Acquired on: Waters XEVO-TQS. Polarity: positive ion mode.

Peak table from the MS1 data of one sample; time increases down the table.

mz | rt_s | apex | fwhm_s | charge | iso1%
363.625 | 988 | 4.2e6 | 41 | - | -
823.950 | 988 | 4.1e6 | 22 | - | -
825.230 | 988 | 4.1e6 | 19 | - | -
303.716 | 988 | 4.0e6 | 47 | - | -
551.032 | 988 | 3.9e6 | 25 | - | -
407.725 | 988 | 3.9e6 | 28 | - | -
825.486 | 988 | 3.7e6 | 13 | - | -
824.782 | 988 | 3.6e6 | 16 | - | -
313.061 | 988 | 3.6e6 | 22 | - | -
182.299 | 988 | 3.4e6 | 19 | - | -
313.957 | 988 | 3.4e6 | 35 | - | -
305.124 | 988 | 3.3e6 | 44 | - | -
359.209 | 988 | 3.3e6 | 28 | - | -
551.480 | 988 | 3.2e6 | 25 | - | -
434.991 | 988 | 3.2e6 | 28 | - | -
550.456 | 988 | 3.2e6 | 35 | - | -
825.550 | 988 | 2.9e6 | 19 | - | -
550.648 | 988 | 2.9e6 | 35 | - | -
358.953 | 991 | 5.0e6 | 104 | - | -
408.045 | 991 | 4.3e6 | 35 | - | -
148.696 | 991 | 4.2e6 | 32 | - | -
551.352 | 991 | 3.9e6 | 28 | - | -
551.288 | 991 | 3.7e6 | 32 | - | -
407.853 | 991 | 3.5e6 | 19 | - | -
550.264 | 991 | 3.3e6 | 38 | - | -
246.880 | 991 | 3.2e6 | 25 | - | -
166.233 | 991 | 3.2e6 | 25 | - | -
181.595 | 991 | 3.0e6 | 19 | - | -
407.789 | 991 | 2.9e6 | 38 | - | -
551.224 | 991 | 2.9e6 | 32 | - | -
184.923 | 991 | 2.8e6 | 22 | - | -
414.957 | 991 | 2.6e6 | 41 | - | -
550.584 | 991 | 2.5e6 | 35 | - | -
183.067 | 995 | 4.8e6 | 82 | - | -
118.229 | 995 | 4.4e6 | 28 | - | -
358.633 | 995 | 4.4e6 | 146 | - | -
434.863 | 995 | 4.1e6 | 32 | - | -
550.968 | 995 | 4.0e6 | 22 | - | -
305.188 | 995 | 3.8e6 | 44 | - | -
337.319 | 995 | 3.7e6 | 44 | - | -
407.917 | 995 | 3.4e6 | 38 | - | -
223.838 | 995 | 3.4e6 | 32 | - | -
390.763 | 995 | 2.7e6 | 19 | - | -
385.771 | 995 | 2.7e6 | 28 | - | -
339.111 | 995 | 2.5e6 | 22 | - | -
361.705 | 995 | 2.4e6 | 35 | - | -
336.679 | 998 | 5.9e6 | 193 | - | -
336.743 | 998 | 5.9e6 | 209 | - | -
337.255 | 998 | 5.8e6 | 98 | - | -
358.697 | 998 | 5.0e6 | 142 | - | -
359.081 | 998 | 4.1e6 | 76 | - | -
180.506 | 998 | 3.4e6 | 51 | - | -
304.740 | 998 | 2.9e6 | 25 | - | -
138.711 | 1001 | 5.2e6 | 89 | - | -
336.487 | 1001 | 3.8e6 | 22 | - | -
81.619 | 1001 | 3.7e6 | 51 | - | -
182.683 | 1001 | 3.3e6 | 32 | - | -
345.512 | 1001 | 3.1e6 | 28 | - | -
346.920 | 1001 | 2.9e6 | 35 | - | -
279.778 | 1001 | 2.8e6 | 35 | - | -
180.570 | 1004 | 4.6e6 | 117 | - | -
312.933 | 1004 | 4.5e6 | 28 | - | -
138.583 | 1004 | 3.6e6 | 35 | - | -
415.021 | 1004 | 3.4e6 | 32 | - | -
183.707 | 1004 | 3.3e6 | 25 | - | -
139.415 | 1004 | 3.0e6 | 16 | - | -
182.747 | 1004 | 2.9e6 | 22 | - | -
391.147 | 1004 | 2.8e6 | 25 | - | -
223.902 | 1004 | 2.8e6 | 32 | - | -
148.568 | 1004 | 2.3e6 | 22 | - | -
274.658 | 1007 | 5.4e6 | 38 | - | -
338.279 | 1007 | 4.8e6 | 130 | - | -
158.233 | 1007 | 4.8e6 | 136 | - | -
336.551 | 1007 | 4.7e6 | 63 | - | -
140.311 | 1007 | 4.4e6 | 47 | - | -
181.275 | 1007 | 4.0e6 | 47 | - | -
274.530 | 1007 | 4.0e6 | 44 | - | -
337.767 | 1007 | 3.9e6 | 101 | - | -
338.343 | 1007 | 3.7e6 | 41 | - | -
183.195 | 1007 | 3.4e6 | 32 | - | -
183.899 | 1007 | 3.3e6 | 44 | - | -
200.860 | 1007 | 3.3e6 | 28 | - | -
233.951 | 1007 | 3.0e6 | 28 | - | -
145.304 | 1007 | 3.0e6 | 25 | - | -
137.943 | 1007 | 2.8e6 | 19 | - | -
200.988 | 1010 | 5.2e6 | 28 | - | -
81.491 | 1010 | 3.9e6 | 22 | - | -
338.407 | 1010 | 2.8e6 | 44 | - | -
166.809 | 1010 | 2.8e6 | 32 | - | -
304.676 | 1010 | 2.6e6 | 25 | - | -
337.895 | 1014 | 4.9e6 | 111 | - | -
183.003 | 1014 | 3.6e6 | 35 | - | -
201.116 | 1014 | 3.3e6 | 28 | - | -
126.806 | 1014 | 2.8e6 | 35 | - | -
309.989 | 1014 | 2.5e6 | 35 | - | -
358.889 | 1017 | 4.5e6 | 136 | - | -
141.911 | 1017 | 4.2e6 | 108 | - | -
304.932 | 1017 | 4.1e6 | 139 | - | -
155.224 | 1017 | 3.4e6 | 25 | - | -
201.820 | 1017 | 3.1e6 | 28 | - | -
157.529 | 1020 | 4.2e6 | 66 | - | -
198.492 | 1020 | 3.6e6 | 41 | - | -
223.710 | 1020 | 3.5e6 | 25 | - | -
228.126 | 1020 | 3.5e6 | 32 | - | -
171.226 | 1020 | 3.2e6 | 47 | - | -
152.728 | 1020 | 3.1e6 | 22 | - | -
314.021 | 1020 | 2.9e6 | 41 | - | -
163.161 | 1020 | 2.8e6 | 32 | - | -
337.703 | 1020 | 2.6e6 | 25 | - | -
275.810 | 1023 | 4.1e6 | 51 | - | -
312.869 | 1023 | 3.8e6 | 25 | - | -
305.252 | 1023 | 3.7e6 | 41 | - | -
147.224 | 1023 | 3.6e6 | 47 | - | -
141.719 | 1023 | 3.3e6 | 47 | - | -
191.003 | 1023 | 3.0e6 | 19 | - | -
166.937 | 1023 | 2.9e6 | 28 | - | -
276.066 | 1023 | 2.8e6 | 19 | - | -
247.072 | 1026 | 4.8e6 | 47 | - | -
223.966 | 1026 | 4.0e6 | 73 | - | -
183.963 | 1026 | 3.6e6 | 41 | - | -
182.939 | 1026 | 3.6e6 | 41 | - | -
126.102 | 1026 | 3.4e6 | 41 | - | -
101.972 | 1026 | 3.0e6 | 28 | - | -
98.196 | 1026 | 2.9e6 | 25 | - | -
354.216 | 1026 | 2.9e6 | 25 | - | -
167.065 | 1029 | 4.3e6 | 73 | - | -
149.144 | 1029 | 3.9e6 | 70 | - | -
167.833 | 1029 | 3.5e6 | 41 | - | -
184.027 | 1029 | 3.5e6 | 44 | - | -
312.421 | 1029 | 3.3e6 | 38 | - | -
202.012 | 1029 | 3.2e6 | 38 | - | -
183.771 | 1029 | 3.1e6 | 41 | - | -
304.484 | 1029 | 2.9e6 | 19 | - | -
304.804 | 1033 | 3.7e6 | 66 | - | -
148.888 | 1033 | 3.6e6 | 79 | - | -
303.652 | 1033 | 3.3e6 | 44 | - | -
111.061 | 1033 | 3.3e6 | 13 | - | -
154.136 | 1033 | 3.3e6 | 47 | - | -
148.696 | 1033 | 3.2e6 | 38 | - | -
294.884 | 1033 | 3.2e6 | 22 | - | -
314.149 | 1033 | 3.0e6 | 28 | - | -
147.992 | 1033 | 2.7e6 | 41 | - | -
345.512 | 1036 | 5.9e6 | 161 | - | -
166.233 | 1036 | 3.9e6 | 38 | - | -
279.970 | 1036 | 3.5e6 | 35 | - | -
151.896 | 1036 | 3.5e6 | 32 | - | -
170.778 | 1036 | 3.4e6 | 38 | - | -
312.997 | 1036 | 3.4e6 | 66 | - | -
127.126 | 1039 | 3.2e6 | 19 | - | -
142.103 | 1039 | 3.2e6 | 22 | - | -
163.033 | 1039 | 2.9e6 | 38 | - | -
148.760 | 1042 | 4.1e6 | 38 | - | -
247.136 | 1042 | 4.0e6 | 70 | - | -
165.145 | 1042 | 3.8e6 | 51 | - | -
153.944 | 1045 | 4.0e6 | 25 | - | -
182.875 | 1045 | 3.7e6 | 44 | - | -
279.906 | 1045 | 3.2e6 | 22 | - | -
148.632 | 1045 | 3.1e6 | 25 | - | -
181.595 | 1045 | 3.1e6 | 22 | - | -
209.821 | 1045 | 3.1e6 | 63 | - | -
109.973 | 1045 | 3.0e6 | 22 | - | -
152.792 | 1045 | 3.0e6 | 32 | - | -
358.761 | 1048 | 4.9e6 | 139 | - | -
145.880 | 1048 | 4.4e6 | 28 | - | -
354.024 | 1048 | 3.3e6 | 16 | - | -
124.374 | 1052 | 4.4e6 | 51 | - | -
121.622 | 1052 | 4.0e6 | 76 | - | -
313.061 | 1052 | 3.6e6 | 47 | - | -
312.741 | 1052 | 3.4e6 | 47 | - | -
227.998 | 1052 | 3.3e6 | 63 | - | -
117.973 | 1052 | 3.2e6 | 19 | - | -
295.140 | 1052 | 2.9e6 | 28 | - | -
154.648 | 1055 | 4.4e6 | 70 | - | -
171.034 | 1055 | 4.0e6 | 73 | - | -
192.731 | 1055 | 3.1e6 | 22 | - | -
312.869 | 1055 | 2.9e6 | 25 | - | -
337.831 | 1058 | 4.7e6 | 130 | - | -
138.007 | 1058 | 4.2e6 | 63 | - | -
126.038 | 1058 | 4.0e6 | 25 | - | -
181.275 | 1058 | 3.5e6 | 32 | - | -
145.944 | 1058 | 3.5e6 | 38 | - | -
141.847 | 1061 | 4.3e6 | 79 | - | -
275.874 | 1061 | 3.9e6 | 32 | - | -
183.899 | 1061 | 3.5e6 | 32 | - | -
127.062 | 1061 | 2.8e6 | 25 | - | -
327.142 | 1061 | 2.8e6 | 32 | - | -
295.012 | 1064 | 4.3e6 | 28 | - | -
151.960 | 1064 | 3.9e6 | 70 | - | -
312.805 | 1064 | 3.8e6 | 44 | - | -
148.760 | 1064 | 3.8e6 | 19 | - | -
361.513 | 1064 | 3.6e6 | 41 | - | -
209.757 | 1067 | 4.4e6 | 47 | - | -
275.938 | 1067 | 4.2e6 | 47 | - | -
353.832 | 1067 | 3.9e6 | 120 | - | -
151.832 | 1067 | 3.6e6 | 19 | - | -
98.132 | 1067 | 3.2e6 | 28 | - | -
194.972 | 1067 | 3.2e6 | 22 | - | -
364.137 | 1070 | 4.7e6 | 209 | - | -
206.941 | 1070 | 4.2e6 | 104 | - | -
114.133 | 1070 | 3.7e6 | 19 | - | -
184.091 | 1070 | 3.1e6 | 25 | - | -
154.584 | 1074 | 3.6e6 | 32 | - | -
153.048 | 1074 | 3.6e6 | 54 | - | -
354.216 | 1074 | 3.5e6 | 32 | - | -
137.943 | 1074 | 3.4e6 | 32 | - | -
363.561 | 1074 | 3.3e6 | 57 | - | -
211.229 | 1074 | 3.1e6 | 25 | - | -
338.343 | 1077 | 4.1e6 | 28 | - | -
97.876 | 1077 | 3.9e6 | 35 | - | -
364.265 | 1077 | 3.9e6 | 22 | - | -
152.920 | 1077 | 3.5e6 | 101 | - | -
153.176 | 1077 | 3.4e6 | 82 | - | -
182.939 | 1077 | 3.2e6 | 13 | - | -
280.034 | 1077 | 3.2e6 | 28 | - | -
227.166 | 1077 | 3.1e6 | 35 | - | -
166.873 | 1080 | 4.9e6 | 104 | - | -
201.884 | 1080 | 4.6e6 | 60 | - | -
147.224 | 1080 | 4.2e6 | 44 | - | -
239.135 | 1080 | 3.3e6 | 47 | - | -
152.088 | 1083 | 4.4e6 | 89 | - | -
251.680 | 1083 | 3.7e6 | 47 | - | -
294.820 | 1083 | 3.7e6 | 35 | - | -
223.838 | 1083 | 3.6e6 | 32 | - | -
168.025 | 1083 | 3.3e6 | 25 | - | -
354.280 | 1086 | 5.0e6 | 19 | - | -
207.069 | 1086 | 4.7e6 | 28 | - | -
276.002 | 1086 | 4.7e6 | 54 | - | -
152.856 | 1086 | 4.3e6 | 108 | - | -
171.098 | 1086 | 4.2e6 | 89 | - | -
312.421 | 1086 | 3.8e6 | 32 | - | -
110.101 | 1086 | 3.7e6 | 35 | - | -
338.407 | 1086 | 3.7e6 | 41 | - | -
338.087 | 1089 | 5.6e6 | 127 | - | -
198.556 | 1089 | 5.4e6 | 133 | - | -
126.806 | 1089 | 4.9e6 | 22 | - | -
166.937 | 1089 | 4.5e6 | 41 | - | -
126.166 | 1089 | 4.1e6 | 73 | - | -
354.152 | 1089 | 4.1e6 | 142 | - | -
183.131 | 1089 | 4.0e6 | 63 | - | -
210.077 | 1093 | 4.5e6 | 104 | - | -
170.970 | 1093 | 4.2e6 | 79 | - | -
211.997 | 1093 | 4.1e6 | 13 | - | -
126.870 | 1093 | 3.9e6 | 41 | - | -
194.908 | 1093 | 3.8e6 | 41 | - | -
195.100 | 1093 | 3.7e6 | 101 | - | -
346.344 | 1093 | 3.4e6 | 22 | - | -
148.888 | 1096 | 4.8e6 | 66 | - | -
336.551 | 1096 | 4.1e6 | 47 | - | -
223.710 | 1096 | 3.6e6 | 32 | - | -
337.703 | 1096 | 3.1e6 | 19 | - | -
337.959 | 1099 | 5.1e6 | 123 | - | -
313.189 | 1099 | 4.5e6 | 60 | - | -
181.659 | 1099 | 4.4e6 | 146 | - | -
210.141 | 1099 | 4.3e6 | 101 | - | -
209.821 | 1099 | 4.2e6 | 32 | - | -
195.228 | 1099 | 4.2e6 | 22 | - | -
226.846 | 1099 | 4.1e6 | 35 | - | -
304.996 | 1099 | 4.1e6 | 89 | - | -
201.820 | 1099 | 3.7e6 | 51 | - | -
206.749 | 1099 | 3.5e6 | 47 | - | -
162.713 | 1099 | 3.1e6 | 19 | - | -
303.908 | 1102 | 5.7e6 | 256 | - | -
338.215 | 1102 | 5.0e6 | 130 | - | -
336.615 | 1102 | 4.8e6 | 158 | - | -
126.102 | 1102 | 4.7e6 | 95 | - | -
275.298 | 1102 | 4.3e6 | 47 | - | -
209.629 | 1102 | 3.9e6 | 35 | - | -
206.877 | 1102 | 3.9e6 | 44 | - | -
152.664 | 1102 | 3.8e6 | 35 | - | -
312.869 | 1102 | 3.8e6 | 22 | - | -
183.195 | 1102 | 3.7e6 | 25 | - | -
358.953 | 1102 | 3.5e6 | 28 | - | -
193.051 | 1102 | 3.4e6 | 19 | - | -
305.060 | 1105 | 4.4e6 | 218 | - | -
148.696 | 1105 | 3.2e6 | 22 | - | -
149.016 | 1108 | 5.5e6 | 127 | - | -
136.535 | 1108 | 5.5e6 | 89 | - | -
363.753 | 1108 | 5.3e6 | 133 | - | -
178.970 | 1108 | 4.8e6 | 25 | - | -
171.226 | 1108 | 4.6e6 | 66 | - | -
170.778 | 1108 | 4.4e6 | 51 | - | -
124.566 | 1108 | 4.3e6 | 79 | - | -
114.197 | 1108 | 4.3e6 | 35 | - | -
148.824 | 1108 | 4.2e6 | 149 | - | -
164.825 | 1108 | 4.2e6 | 130 | - | -
367.977 | 1108 | 4.2e6 | 19 | - | -
153.048 | 1108 | 4.1e6 | 25 | - | -
126.230 | 1108 | 4.0e6 | 25 | - | -
276.130 | 1108 | 3.9e6 | 28 | - | -
151.640 | 1108 | 3.6e6 | 47 | - | -
279.906 | 1108 | 3.6e6 | 35 | - | -
125.334 | 1112 | 5.5e6 | 35 | - | -
247.200 | 1112 | 4.7e6 | 164 | - | -
223.966 | 1112 | 4.5e6 | 70 | - | -
182.299 | 1112 | 4.5e6 | 85 | - | -
313.061 | 1112 | 4.4e6 | 76 | - | -
170.906 | 1112 | 3.9e6 | 22 | - | -
182.811 | 1112 | 3.7e6 | 19 | - | -
139.287 | 1112 | 3.6e6 | 35 | - | -
151.704 | 1112 | 3.4e6 | 22 | - | -
209.053 | 1112 | 3.3e6 | 25 | - | -
146.520 | 1115 | 5.3e6 | 168 | - | -
223.902 | 1115 | 4.5e6 | 85 | - | -
151.960 | 1115 | 4.3e6 | 22 | - | -
354.088 | 1115 | 4.0e6 | 127 | - | -
138.071 | 1115 | 4.0e6 | 19 | - | -
184.987 | 1115 | 3.8e6 | 19 | - | -
125.718 | 1115 | 3.8e6 | 32 | - | -
358.825 | 1115 | 3.6e6 | 32 | - | -
164.953 | 1118 | 4.9e6 | 22 | - | -
191.003 | 1118 | 4.5e6 | 38 | - | -
155.288 | 1118 | 4.3e6 | 28 | - | -
368.105 | 1118 | 4.3e6 | 16 | - | -
109.973 | 1118 | 4.2e6 | 47 | - | -
185.051 | 1118 | 4.0e6 | 82 | - | -
295.140 | 1118 | 3.9e6 | 32 | - | -
171.098 | 1118 | 3.8e6 | 22 | - | -
200.860 | 1118 | 3.6e6 | 32 | - | -
190.811 | 1121 | 5.3e6 | 25 | - | -
167.129 | 1121 | 4.6e6 | 57 | - | -
171.034 | 1121 | 4.5e6 | 28 | - | -
165.145 | 1121 | 4.2e6 | 28 | - | -
167.065 | 1121 | 4.0e6 | 44 | - | -
184.859 | 1121 | 3.9e6 | 28 | - | -
96.852 | 1121 | 3.8e6 | 25 | - | -
194.972 | 1121 | 3.8e6 | 41 | - | -
279.842 | 1121 | 3.5e6 | 19 | - | -
247.072 | 1124 | 5.6e6 | 250 | - | -
246.688 | 1124 | 5.1e6 | 164 | - | -
226.974 | 1124 | 4.6e6 | 41 | - | -
163.033 | 1124 | 4.6e6 | 25 | - | -
163.097 | 1124 | 4.2e6 | 76 | - | -
199.836 | 1124 | 3.6e6 | 32 | - | -
314.085 | 1127 | 4.2e6 | 63 | - | -
154.584 | 1127 | 3.8e6 | 47 | - | -
275.874 | 1127 | 3.3e6 | 25 | - | -
333.543 | 1131 | 5.8e6 | 117 | - | -
210.141 | 1131 | 5.7e6 | 60 | - | -
137.303 | 1131 | 5.7e6 | 158 | - | -
166.809 | 1131 | 4.8e6 | 76 | - | -
152.024 | 1131 | 4.7e6 | 139 | - | -
190.747 | 1131 | 4.4e6 | 41 | - | -
337.959 | 1131 | 4.0e6 | 16 | - | -
171.162 | 1131 | 3.3e6 | 28 | - | -
190.875 | 1134 | 5.3e6 | 104 | - | -
190.939 | 1134 | 4.9e6 | 85 | - | -
113.941 | 1134 | 4.8e6 | 28 | - | -
126.934 | 1134 | 4.8e6 | 47 | - | -
305.124 | 1134 | 4.8e6 | 44 | - | -
224.030 | 1134 | 4.4e6 | 70 | - | -
337.255 | 1134 | 4.2e6 | 63 | - | -
167.193 | 1134 | 4.2e6 | 44 | - | -
129.878 | 1134 | 3.8e6 | 47 | - | -
246.752 | 1137 | 5.7e6 | 174 | - | -
166.937 | 1137 | 4.9e6 | 82 | - | -
227.102 | 1137 | 4.6e6 | 51 | - | -
295.012 | 1137 | 4.6e6 | 63 | - | -
207.005 | 1137 | 4.4e6 | 73 | - | -
223.774 | 1137 | 4.3e6 | 127 | - | -
276.066 | 1137 | 4.3e6 | 25 | - | -
144.408 | 1137 | 4.2e6 | 28 | - | -
152.920 | 1137 | 4.0e6 | 38 | - | -
185.179 | 1137 | 3.9e6 | 98 | - | -
278.626 | 1140 | 5.7e6 | 316 | - | -
202.268 | 1140 | 5.1e6 | 38 | - | -
126.998 | 1140 | 4.9e6 | 85 | - | -
127.062 | 1140 | 4.3e6 | 57 | - | -
363.625 | 1140 | 4.2e6 | 70 | - | -
313.253 | 1140 | 4.2e6 | 28 | - | -
238.879 | 1140 | 4.1e6 | 22 | - | -
224.094 | 1140 | 4.0e6 | 123 | - | -
137.815 | 1140 | 4.0e6 | 25 | - | -
153.176 | 1140 | 3.9e6 | 22 | - | -
146.264 | 1140 | 3.5e6 | 32 | - | -
294.948 | 1143 | 5.2e6 | 51 | - | -
137.943 | 1143 | 4.6e6 | 41 | - | -
364.201 | 1143 | 4.6e6 | 35 | - | -
313.189 | 1143 | 4.2e6 | 19 | - | -
303.716 | 1143 | 4.1e6 | 85 | - | -
261.025 | 1143 | 3.9e6 | 22 | - | -
124.566 | 1146 | 5.8e6 | 19 | - | -
209.821 | 1146 | 5.4e6 | 63 | - | -
152.984 | 1146 | 5.0e6 | 133 | - | -
200.028 | 1146 | 4.5e6 | 22 | - | -
314.021 | 1146 | 4.2e6 | 60 | - | -
210.205 | 1146 | 4.1e6 | 19 | - | -
166.745 | 1146 | 4.1e6 | 47 | - | -
364.265 | 1146 | 3.8e6 | 44 | - | -
207.197 | 1146 | 3.8e6 | 32 | - | -
360.873 | 1150 | 5.1e6 | 51 | - | -
191.067 | 1150 | 4.8e6 | 44 | - | -
210.525 | 1150 | 4.3e6 | 51 | - | -
210.013 | 1153 | 5.7e6 | 149 | - | -
274.594 | 1153 | 5.5e6 | 291 | - | -
114.197 | 1153 | 5.5e6 | 22 | - | -
274.530 | 1153 | 4.6e6 | 104 | - | -
208.861 | 1153 | 4.5e6 | 35 | - | -
171.226 | 1153 | 4.2e6 | 32 | - | -
163.161 | 1153 | 4.2e6 | 25 | - | -
113.877 | 1153 | 4.0e6 | 47 | - | -
